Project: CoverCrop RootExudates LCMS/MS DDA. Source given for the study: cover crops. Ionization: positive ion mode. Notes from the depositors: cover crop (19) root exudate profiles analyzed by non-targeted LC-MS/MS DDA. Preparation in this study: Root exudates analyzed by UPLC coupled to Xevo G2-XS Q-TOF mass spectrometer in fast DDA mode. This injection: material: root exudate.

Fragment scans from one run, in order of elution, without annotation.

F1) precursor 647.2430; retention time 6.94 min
237.9895	13%
283.0849	16%
301.1032	23%
323.0086	12%
343.0941	27%
343.1113	56%
351.1104	12%
393.1173	14%
395.1086	39%
403.1322	63%
404.1305	12%
427.1642	17%
453.1472	77%
453.3617	27%
454.1616	30%
455.1298	12%
481.0922	19%
513.1641	100%
514.1640	37%
525.2465	19%
529.1928	36%
587.2255	12%

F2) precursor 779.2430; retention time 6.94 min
349.1234	74%
350.1306	5%
475.0983	100%
476.0999	13%
476.1145	6%

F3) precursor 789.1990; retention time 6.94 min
327.1876	5%
368.9673	16%
418.1328	6%
427.0028	35%
427.0176	100%
427.9987	6%
428.0225	26%
484.0498	15%
485.0533	89%
486.0558	16%
487.0495	16%
487.0690	5%
595.0490	8%
668.1353	7%
669.1210	10%
672.1500	6%
771.1836	55%
771.2132	13%
772.1694	5%
772.2065	10%
773.1903	6%
789.1959	6%

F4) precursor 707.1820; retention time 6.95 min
93.0781	34%
121.0230	47%
121.0306	35%
149.0272	42%
207.0647	58%
208.0830	47%
265.1031	100%
265.1140	35%
265.1926	34%
269.0344	27%
269.0440	35%
319.1021	29%
327.0756	65%
327.0967	80%
343.0369	36%
365.1971	28%
461.1499	30%
511.1454	81%
555.2789	34%
562.8134	34%
631.1458	82%
700.0142	31%

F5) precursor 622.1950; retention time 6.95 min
99.0055	6%
149.0223	9%
151.0393	8%
157.0469	32%
157.0563	15%
207.0672	64%
237.0793	15%
265.1066	47%
265.1229	13%
266.1166	6%
267.1273	8%
355.0767	8%
404.3051	6%
413.1263	100%
414.1314	25%
428.1420	7%
432.0009	8%
471.1584	8%
496.3564	8%
578.1700	7%
587.1812	10%
592.8024	6%

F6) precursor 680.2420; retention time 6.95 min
137.0962	5%
149.0273	18%
157.0488	26%
157.0586	5%
207.0653	54%
207.0772	15%
215.0898	21%
215.1011	18%
216.0935	8%
233.1029	7%
265.1074	100%
265.1234	16%
266.1141	14%
349.1353	7%
363.1228	6%
381.1327	8%
429.1291	8%
439.1457	7%
439.1621	12%
440.1595	5%
453.1184	8%
645.2172	6%

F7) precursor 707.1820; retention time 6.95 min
121.0229	2%
149.0284	1%
158.0610	1%
207.0619	1%
265.0919	1%
265.1088	4%
265.1228	2%
327.0828	5%
327.0939	1%
328.0775	1%
415.3398	2%
435.2053	3%
454.1226	1%
475.1014	3%
501.1200	1%
631.1478	3%
671.2731	1%
675.3439	2%
688.8906	3%
690.2788	1%
698.8461	2%
707.1920	100%

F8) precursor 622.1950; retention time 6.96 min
149.0200	13%
149.0334	22%
175.0568	8%
193.0510	8%
207.0606	44%
207.0697	40%
237.0873	17%
238.0775	10%
265.1087	50%
305.0915	9%
355.0743	8%
355.0876	12%
363.1159	10%
381.1143	10%
413.1241	100%
414.1309	9%
471.1669	14%
497.2039	9%
541.1811	21%
587.1680	8%
587.1818	12%
588.1857	17%

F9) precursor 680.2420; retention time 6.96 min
149.0201	9%
149.0277	4%
157.0426	4%
157.0506	17%
207.0652	49%
207.0744	17%
208.0710	4%
215.0908	22%
215.1064	7%
233.1003	16%
265.1093	100%
266.1104	4%
343.1622	3%
373.2043	4%
381.1140	5%
383.1236	4%
399.1743	3%
439.1588	10%
439.1767	7%
540.2300	3%
662.3477	4%

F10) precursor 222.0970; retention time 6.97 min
79.0586	4%
121.0182	3%
121.0624	4%
129.0256	4%
153.0667	3%
157.0993	4%
165.0665	5%
167.0897	5%
179.0866	3%
191.0860	4%
195.0970	4%
205.0759	5%
206.0914	7%
206.1017	12%
207.1034	100%
208.1115	5%
217.0045	4%
220.1149	8%

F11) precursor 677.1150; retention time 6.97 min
149.0188	26%
149.0293	35%
215.0597	31%
266.1213	47%
268.1684	85%
281.1990	26%
313.1086	30%
349.2090	27%
422.3643	54%
433.1481	34%
449.2247	31%
463.2319	31%
474.2497	72%
495.1177	36%
501.1864	100%
510.4042	52%
525.2607	68%
586.4457	27%
588.3356	40%
606.6650	36%
622.1544	27%
669.3072	35%

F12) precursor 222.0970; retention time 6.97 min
105.0412	4%
105.0697	4%
165.0801	6%
166.0709	7%
166.0831	6%
179.0876	7%
179.0980	5%
190.0679	5%
191.0690	9%
192.0803	5%
206.0972	25%
207.1037	100%
207.1155	36%
208.1093	12%
220.1082	5%
220.1192	7%

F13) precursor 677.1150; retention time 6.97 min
150.0504	5%
170.0733	5%
263.1334	8%
279.1837	6%
340.4012	6%
353.2371	13%
369.1502	5%
396.1738	7%
397.1584	12%
413.1270	6%
452.6691	5%
453.1157	12%
503.2027	5%
532.2109	9%
545.1651	8%
579.3680	6%
589.1215	12%
647.3440	10%
651.2525	6%
660.2218	8%
660.5190	5%
677.1214	100%

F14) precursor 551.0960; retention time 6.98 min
149.0208	6%
171.0060	4%
207.0654	36%
229.0473	100%
230.0522	6%

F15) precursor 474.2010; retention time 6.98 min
96.0840	34%
111.0797	43%
119.0841	39%
139.1185	32%
139.1285	47%
177.1265	36%
193.0954	34%
229.0492	64%
232.1828	47%
249.1183	35%
251.0876	32%
263.1804	100%
287.2514	43%
301.1522	33%
306.0989	55%
335.1523	43%
357.1229	34%
360.1902	39%
363.1725	34%
417.0543	92%
417.0721	73%
433.1927	45%

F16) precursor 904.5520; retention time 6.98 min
131.0647	4%
133.0876	10%
147.0844	4%
161.1165	4%
165.0894	6%
165.0966	6%
177.1140	9%
209.1108	3%
269.1167	4%
418.1704	5%
445.2343	8%
453.1268	4%
474.2118	6%
529.3226	6%
745.6293	4%
772.2979	5%
805.1608	3%
861.4714	4%
887.5250	23%
888.5388	7%
895.7809	4%
904.5457	100%

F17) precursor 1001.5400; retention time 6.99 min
129.0549	12%
141.0221	11%
159.0274	20%
163.0646	16%
177.0387	9%
305.0863	22%
405.3552	32%
423.3681	100%
424.3658	41%
425.3733	13%
456.2784	9%
482.3715	20%
499.3699	18%
500.3797	18%
573.0861	12%
581.3888	61%
582.3776	29%
582.4141	15%
599.3924	13%
824.0078	18%
855.4595	19%
856.4809	13%

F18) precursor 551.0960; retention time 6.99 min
149.0268	10%
171.0059	9%
207.0622	15%
207.0722	9%
208.0731	4%
229.0481	100%
230.0569	6%

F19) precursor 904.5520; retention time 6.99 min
121.0667	4%
131.0677	4%
133.0858	24%
177.0300	4%
177.1091	5%
221.1417	4%
265.1647	4%
309.2106	4%
397.2435	4%
423.1526	6%
517.3189	8%
518.3182	4%
592.3771	10%
734.5092	9%
805.4496	4%
813.9352	8%
859.1399	4%
862.8277	5%
887.5374	12%
888.4796	4%
888.5341	9%
904.5522	100%

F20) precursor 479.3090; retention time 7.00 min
109.0723	9%
180.1093	7%
183.0675	8%
206.0450	24%
207.0623	7%
233.1281	7%
238.2125	9%
238.2234	35%
242.2235	9%
249.1116	11%
256.1609	24%
265.1089	9%
269.1335	8%
274.1916	8%
305.2591	18%
383.3046	7%
433.2401	10%
443.2546	20%
461.3276	100%
462.1538	8%
462.3375	14%
479.3032	23%

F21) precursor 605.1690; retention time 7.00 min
149.0259	8%
157.0479	7%
157.0569	3%
189.0609	4%
207.0635	50%
207.0741	13%
208.0669	5%
247.0929	4%
265.1071	52%
266.1031	4%
266.1247	3%
277.0707	3%
297.0435	8%
355.0824	31%
413.1234	100%
414.1297	15%
587.1660	4%
587.1854	5%

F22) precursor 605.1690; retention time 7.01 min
149.0227	14%
157.0533	3%
189.0602	4%
207.0653	77%
208.0691	10%
247.0946	5%
265.1081	72%
266.1137	12%
297.0379	7%
355.0834	32%
356.0840	5%
413.1230	100%
414.1264	18%
414.1505	6%
587.1680	4%
587.1893	6%

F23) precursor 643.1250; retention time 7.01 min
109.1064	31%
149.0298	12%
207.0626	15%
245.0224	17%
253.0783	12%
288.0520	19%
411.0464	17%
433.2279	12%
452.2764	13%
469.0786	100%
469.0987	59%
470.0699	23%
470.0860	22%
473.2267	17%
489.2675	12%
537.7274	27%
556.2641	48%
567.0811	30%
583.3988	27%
597.1385	16%
625.1208	18%
625.2662	14%

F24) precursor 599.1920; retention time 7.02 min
149.0195	32%
201.1610	43%
207.0683	48%
229.0444	100%
265.1062	98%
266.1088	44%
325.2927	31%
375.2166	56%
426.1765	54%
434.1809	38%
437.2489	41%
441.7509	33%
478.2232	33%
479.1558	66%
480.1617	47%
541.1564	30%
559.1376	36%
570.3069	57%
571.3019	70%
571.5188	31%
577.2861	32%
582.3785	35%

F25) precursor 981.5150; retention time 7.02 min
265.0985	3%
360.9967	3%
469.0883	5%
509.3055	3%
523.1229	3%
553.6821	5%
602.1035	3%
649.1511	4%
674.3545	7%
686.5186	7%
697.6960	4%
701.2068	4%
776.4620	3%
793.7890	3%
805.4025	4%
844.9821	3%
849.4829	10%
850.4696	4%
945.4589	4%
963.4434	4%
973.4849	5%
981.5268	100%

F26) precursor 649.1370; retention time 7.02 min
155.0579	37%
174.0416	46%
195.1848	42%
207.0593	57%
237.0312	62%
265.1095	51%
267.7369	74%
331.1884	44%
362.0478	43%
413.1318	97%
417.0577	50%
419.1729	36%
455.0960	66%
495.2356	52%
501.7749	60%
576.7689	39%
582.2981	39%
601.9679	38%
608.1769	51%
613.2307	43%
631.1369	100%
643.1429	44%

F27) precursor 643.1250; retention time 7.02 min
157.0488	10%
186.9840	14%
191.0815	10%
207.0679	19%
246.1733	9%
311.0976	8%
311.6762	7%
322.2329	9%
356.2742	8%
359.0968	8%
389.1855	9%
407.1122	9%
412.0538	8%
430.0658	8%
445.6827	8%
453.2735	8%
469.0841	100%
470.0792	11%
470.0964	8%
548.3019	14%
601.1797	9%
618.0886	8%

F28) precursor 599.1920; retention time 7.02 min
149.0222	42%
155.1277	96%
207.0639	80%
215.0588	48%
229.1976	41%
262.2395	36%
265.1015	100%
265.1144	50%
265.1285	48%
266.1153	43%
335.1081	57%
367.1107	68%
385.1567	49%
435.1454	54%
467.3232	41%
479.1552	88%
479.1740	39%
480.1617	43%
483.1669	38%
513.1354	45%
552.2716	38%
561.2648	39%

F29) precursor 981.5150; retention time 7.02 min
99.0428	2%
117.0549	2%
247.1129	6%
252.0926	1%
319.2110	2%
331.0958	2%
502.1958	4%
519.0635	2%
520.4105	2%
523.1394	1%
524.1127	1%
540.4770	2%
625.4448	1%
667.9636	2%
710.0995	2%
731.2961	4%
847.9080	2%
856.1019	1%
924.2700	2%
959.7489	2%
963.9359	3%
981.5073	100%

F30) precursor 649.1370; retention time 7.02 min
160.9848	30%
207.0682	100%
265.1049	53%
355.0956	34%
367.1932	19%
393.1791	20%
402.1981	60%
413.1237	24%
417.0748	39%
449.0764	24%
475.0939	48%
475.1157	22%
483.3640	35%
489.1267	21%
533.1612	31%
585.5487	33%
589.3351	25%
591.1513	21%
604.2390	25%
605.3071	20%
631.1255	21%
631.1467	46%
